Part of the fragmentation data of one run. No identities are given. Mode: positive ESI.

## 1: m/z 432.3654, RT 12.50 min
123.077	3
150.066	23
151.012	3
151.075	100
152.080	20
163.077	4
175.077	3
189.090	8
191.106	30
192.108	3
203.104	4
414.344	41
415.347	10

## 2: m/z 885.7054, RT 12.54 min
454.341	100
455.346	39
456.348	4

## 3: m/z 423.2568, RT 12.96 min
116.981	23
148.961	21
157.014	22
158.994	37
167.037	19
170.993	30
171.030	20
173.012	47
174.989	95
177.004	38
185.010	50
189.007	100
191.005	26
195.065	36
199.025	40
213.038	20
341.195	27
359.208	26

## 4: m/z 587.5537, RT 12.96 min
123.041	4
137.055	3
139.072	3
193.084	3
243.940	2
285.138	3
290.188	2
311.156	4
323.228	3
413.968	3
455.988	3
475.976	5
558.016	25
569.447	4
585.409	3
585.460	3
586.045	7
587.550	100

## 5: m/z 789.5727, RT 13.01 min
184.073	99
185.073	4
186.077	4
397.268	6
415.276	6
771.552	6
786.587	4
787.554	6
789.565	100

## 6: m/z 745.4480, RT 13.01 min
149.144	5
181.125	6
184.077	19
221.151	7
229.195	6
243.214	10
253.141	6
275.201	10
339.194	10
340.185	7
341.197	9
357.280	100
435.181	7
467.212	9
489.192	14
743.433	7
743.531	6
745.443	51

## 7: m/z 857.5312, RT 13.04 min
283.018	100
284.021	8
415.217	3
575.500	14
576.499	4
597.500	5

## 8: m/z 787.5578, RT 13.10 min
184.073	100
185.075	7
395.257	4

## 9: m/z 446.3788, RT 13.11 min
107.085	6
121.068	7
149.098	4
159.117	5
164.083	20
165.092	100
166.094	11
175.116	5
177.089	6
177.128	5
189.004	5
191.107	8
203.104	14
203.135	4
205.124	21
206.128	5
231.135	5
428.358	12

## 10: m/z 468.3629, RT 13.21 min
95.012	2
140.994	2
145.018	2
160.076	10
165.086	3
186.064	14
187.076	3
193.082	4
195.105	3
223.084	2
227.114	4
277.140	3
305.277	7
306.284	4
322.950	2
468.358	100

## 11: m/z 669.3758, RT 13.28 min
124.116	3
181.082	3
286.027	15
287.030	6
288.041	4
306.278	100
307.282	15
318.051	8
320.052	7
364.094	10
496.470	5
622.010	6

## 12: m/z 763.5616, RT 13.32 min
184.073	100
185.076	9
309.259	8
337.250	11
355.261	39
356.265	10
357.272	5
373.272	9
727.541	4

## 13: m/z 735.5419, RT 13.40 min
95.085	5
177.094	8
184.072	24
191.103	6
304.197	5
328.144	4
341.279	9
413.348	5
592.434	100
593.439	43
594.442	17
609.455	6
610.446	71
611.452	34
612.448	11
717.515	56
718.513	16
719.521	11

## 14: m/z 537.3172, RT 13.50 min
123.045	4
256.263	97
260.169	5
274.275	16
282.278	9
283.261	63
284.292	63
302.296	6
311.294	91
312.295	4
535.269	17
537.310	100

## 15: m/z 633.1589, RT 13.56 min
223.064	44
224.062	40
225.060	66
226.046	23
227.040	26
283.050	19
285.009	58
286.016	27
287.007	39
299.063	51
300.063	61
301.057	63
302.057	20
355.070	35
356.071	52
357.068	100
358.071	28
361.022	34

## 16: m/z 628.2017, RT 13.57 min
167.055	12
223.064	70
224.065	16
225.043	43
226.045	9
266.998	11
281.048	10
285.011	48
286.010	15
287.004	8
299.061	66
300.063	15
355.070	100
356.070	35
357.069	14
359.030	30
360.030	12
371.102	15

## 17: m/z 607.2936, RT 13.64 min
109.103	9
115.964	19
133.974	13
156.991	15
195.920	11
201.166	8
213.942	10
215.929	7
231.943	26
233.934	18
256.950	8
285.007	7
299.066	7
425.268	9
547.267	50
548.189	8
548.268	15
607.293	100

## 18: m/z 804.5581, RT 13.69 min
184.073	14
189.009	7
301.146	21
413.194	5
413.266	100
414.270	21

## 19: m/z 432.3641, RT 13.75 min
95.085	3
121.064	5
135.079	5
151.076	27
152.084	11
164.082	31
165.087	6
173.092	5
176.083	3
177.090	5
189.090	13
190.097	4
191.106	100
192.108	10
205.120	6

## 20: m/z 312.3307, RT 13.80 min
88.079	6
95.083	4
97.064	5
97.101	6
102.086	10
116.111	5
172.171	7
219.869	5
228.238	6
236.878	5
312.328	100

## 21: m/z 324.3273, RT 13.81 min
186.990	5
211.868	5
228.891	8
233.903	17
261.897	7
324.328	100

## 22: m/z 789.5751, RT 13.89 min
184.073	100
185.078	10
397.265	4
415.285	4

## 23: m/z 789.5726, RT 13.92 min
184.073	24
185.075	1
357.283	1
358.280	1
359.281	1
397.274	4
398.269	2
415.281	5
416.279	2
786.591	1
787.598	1
789.564	100

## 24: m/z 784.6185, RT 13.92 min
184.073	100
185.075	4
339.267	5
357.279	54
358.281	11
359.284	3
375.285	3

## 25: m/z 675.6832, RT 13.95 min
97.103	5
111.117	4
114.091	10
124.999	5
128.109	4
142.124	6
149.129	5
177.169	5
184.073	100
184.168	5
185.072	10
198.187	5
212.203	7
237.218	3
303.303	12
321.313	13
338.342	50
339.345	12

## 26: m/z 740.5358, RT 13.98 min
97.103	3
105.071	3
133.105	4
263.239	3
306.220	5
306.280	100
307.284	20
337.274	60
338.280	14
339.277	3
737.517	4

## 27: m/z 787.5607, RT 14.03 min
184.073	100
185.077	9
357.281	3

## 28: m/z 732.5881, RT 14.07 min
135.113	6
149.132	10
158.080	13
184.071	16
203.180	8
211.145	9
215.179	12
229.159	6
243.179	9
247.168	7
295.244	7
321.261	19
339.265	28
340.277	13
357.283	19
414.299	100
415.302	25
713.474	7

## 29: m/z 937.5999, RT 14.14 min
162.923	38
659.361	58
681.344	39
681.381	32
934.168	34
934.216	40
935.187	100

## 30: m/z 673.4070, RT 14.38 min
159.114	4
184.074	91
185.076	6
195.003	6
208.058	7
288.046	6
308.294	100
309.236	4
309.299	16
316.072	5
318.069	4
334.076	6
336.084	6
357.276	5
366.105	4
641.374	11
642.381	7
671.373	4

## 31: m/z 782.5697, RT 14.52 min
126.021	5
135.119	4
146.979	4
184.073	100
208.062	5
215.184	5
302.140	3
316.161	3
321.254	5
339.267	18
464.205	3
464.282	59
465.289	14
466.284	5
597.482	4
721.470	5
780.577	4
782.574	5

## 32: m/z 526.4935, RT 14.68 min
81.071	4
224.236	19
225.237	9
236.193	3
236.239	100
237.241	19
254.248	9

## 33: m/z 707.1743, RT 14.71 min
134.982	10
223.065	8
223.097	7
225.062	7
299.060	9
300.064	8
301.062	8
343.015	7
355.068	11
356.069	10
357.064	14
359.025	13
361.028	8
552.326	7
607.384	8
649.449	7
663.451	8
707.170	100

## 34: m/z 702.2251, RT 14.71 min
167.054	11
223.064	48
225.044	20
266.999	7
281.052	11
285.011	28
297.080	11
299.060	51
300.063	17
341.017	10
355.070	100
356.070	26
357.068	12
359.028	33
360.031	13
371.099	24
372.096	8
429.092	16

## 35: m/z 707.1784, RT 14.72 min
223.066	6
224.063	4
225.049	4
227.041	2
285.010	4
287.005	3
299.061	5
300.061	5
301.058	7
355.069	8
356.071	6
357.071	10
358.069	3
359.032	3
360.029	5
361.024	6
373.095	2
707.169	100

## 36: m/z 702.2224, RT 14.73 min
223.063	45
225.043	24
281.050	15
285.008	28
297.082	8
299.061	50
300.063	14
341.015	10
355.069	100
356.068	31
357.067	17
359.028	52
360.027	14
361.023	10
371.101	19
372.099	8
429.085	17
430.089	10

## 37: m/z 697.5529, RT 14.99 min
147.118	11
157.125	10
168.107	12
177.124	11
280.273	15
321.239	27
323.255	82
324.265	15
397.272	59
398.262	14
414.303	17
447.297	11
587.466	40
599.496	14
695.369	14
695.517	100

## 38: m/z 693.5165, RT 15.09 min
135.117	37
175.043	25
194.087	22
260.998	22
321.239	100
337.164	23
396.259	26
535.302	25
691.398	29
691.495	38
691.550	23

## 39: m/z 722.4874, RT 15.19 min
109.104	8
134.978	6
261.221	5
439.206	5
495.264	31
496.268	18
551.326	45
552.329	16
553.327	5
595.476	37
596.471	10
607.394	26
608.393	18
609.454	13
663.452	25
664.456	11
685.435	100
707.467	5

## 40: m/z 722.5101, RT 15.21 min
134.985	3
335.248	4
439.198	7
495.267	37
496.270	11
497.277	4
551.327	43
552.329	13
595.466	14
596.477	6
607.395	27
608.394	15
662.434	3
663.453	12
664.450	6
685.318	3
685.436	100
707.456	4

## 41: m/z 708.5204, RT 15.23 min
439.205	16
440.206	3
495.265	88
496.269	28
497.273	7
551.327	100
552.334	43
553.342	9
607.390	64
608.390	30
609.395	6
663.453	44
664.456	21
665.450	4

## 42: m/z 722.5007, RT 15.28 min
439.203	11
440.208	3
495.266	49
496.271	14
551.329	46
552.329	15
595.473	4
607.390	35
608.393	13
609.397	5
663.452	22
664.455	8
685.434	100

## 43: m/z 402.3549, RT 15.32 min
121.065	10
136.051	38
137.059	97
138.068	33
150.067	15
159.085	8
177.091	100
178.091	9
191.113	10
191.145	17
222.017	9
262.050	22
263.051	7
271.110	15
278.080	23
352.675	9
353.675	9
402.350	17

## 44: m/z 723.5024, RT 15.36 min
439.203	5
495.265	25
496.268	5
551.327	21
552.331	7
607.389	14
608.392	7
663.453	8
664.452	3
685.434	100
686.438	20

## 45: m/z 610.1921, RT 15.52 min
149.043	15
167.057	24
221.083	15
225.044	14
239.093	67
240.096	21
266.996	14
281.052	12
285.010	79
286.014	11
299.061	63
300.062	13
344.979	17
355.071	100
356.073	38
357.064	16
418.995	15
419.997	14

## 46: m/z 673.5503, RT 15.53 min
109.100	9
141.130	12
161.134	10
215.175	12
221.155	10
245.226	19
247.163	9
253.254	10
275.203	11
281.244	14
282.281	9
299.257	42
300.255	10
311.273	9
339.263	17
357.280	100
358.282	23
671.546	9

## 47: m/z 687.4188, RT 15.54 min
685.435	100

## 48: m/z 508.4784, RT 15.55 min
107.084	5
123.043	7
208.209	6
224.237	24
225.245	10
236.238	100
237.242	16
254.242	9
264.270	21
270.285	8
391.203	6
494.492	8

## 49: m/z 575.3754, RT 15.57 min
95.085	6
124.009	8
209.053	69
210.060	8
242.243	6
334.240	50
335.242	12
352.252	14
460.327	6
475.352	100
476.299	5
476.355	34
493.365	8
558.445	5
573.482	15

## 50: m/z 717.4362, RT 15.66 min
214.134	10
228.150	8
402.288	22
416.311	10
425.182	8
481.242	11
497.279	19
514.238	7
655.390	7
669.405	81
670.414	48
671.407	13
687.421	11
688.426	7
702.398	100
703.404	50
704.405	8
717.432	16

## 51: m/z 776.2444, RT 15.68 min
184.077	7
223.061	28
225.040	22
281.048	16
285.008	30
299.060	55
300.062	15
341.013	10
355.069	100
356.068	33
357.070	17
359.030	48
360.027	14
371.102	25
373.082	7
429.092	15
430.092	10
702.406	9

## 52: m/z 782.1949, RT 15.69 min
184.074	18
223.062	7
224.059	5
225.059	7
286.017	5
299.059	9
301.062	6
355.066	15
356.069	20
357.070	17
358.066	12
359.027	5
359.067	5
361.024	10
372.107	7
429.099	4
431.087	5
782.188	100

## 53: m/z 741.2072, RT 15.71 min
149.045	22
167.053	33
221.084	12
225.041	26
239.093	43
281.054	22
299.060	100
300.060	14
301.059	12
341.016	10
344.975	18
355.069	13
359.028	42
360.029	26
415.038	23
429.087	10
583.321	13
647.423	15

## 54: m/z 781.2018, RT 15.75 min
184.075	20
223.061	30
227.040	22
285.011	40
286.014	18
287.005	17
299.060	55
300.063	33
301.059	40
355.069	53
356.067	51
357.068	100
359.032	42
360.028	33
361.028	39
362.031	16
372.106	25
431.087	25

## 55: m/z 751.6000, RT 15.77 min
135.119	5
149.126	4
163.151	7
175.150	6
181.121	4
195.140	5
201.162	4
215.173	6
243.219	6
249.185	7
263.202	8
321.250	4
339.272	12
341.279	7
357.278	100
358.280	28
359.292	11
360.293	7

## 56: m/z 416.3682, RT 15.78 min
122.072	3
150.067	16
151.075	100
152.080	14
164.081	3
177.091	7
191.107	28
192.109	5
205.121	4
416.363	15

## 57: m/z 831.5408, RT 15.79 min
117.095	5
251.064	4
272.009	4
311.252	4
419.260	4
437.256	7
438.264	8
441.180	6
685.435	4
773.577	4
795.386	5
795.428	4
795.550	100
796.554	62
797.556	15
798.586	4
831.538	11

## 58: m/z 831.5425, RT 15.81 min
181.066	4
437.273	9
773.563	5
790.825	3
795.421	6
795.552	100
796.447	3
796.550	52
797.552	7
829.601	4

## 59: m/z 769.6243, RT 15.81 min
95.087	5
107.087	5
175.145	9
177.108	6
184.071	7
189.164	7
195.138	11
206.154	6
321.260	8
357.213	5
357.279	100
358.284	16
359.245	6
359.297	37
360.296	8
415.288	5
599.498	6
715.567	11

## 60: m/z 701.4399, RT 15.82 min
81.035	58
119.082	54
125.093	56
184.076	97
195.104	57
226.115	49
671.380	100
672.376	46
699.312	47
699.536	56

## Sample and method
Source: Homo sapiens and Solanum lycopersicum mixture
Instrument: maXis
Preparation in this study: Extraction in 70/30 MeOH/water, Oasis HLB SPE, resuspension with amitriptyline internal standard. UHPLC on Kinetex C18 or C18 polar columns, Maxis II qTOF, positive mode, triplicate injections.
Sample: material: mixture of human serum (NIST SRM 1950), human fecal extracts and tomato seedling extract; extract: 70/30 methanol/water, SPE Oasis HLB; serum percent: 50
Project: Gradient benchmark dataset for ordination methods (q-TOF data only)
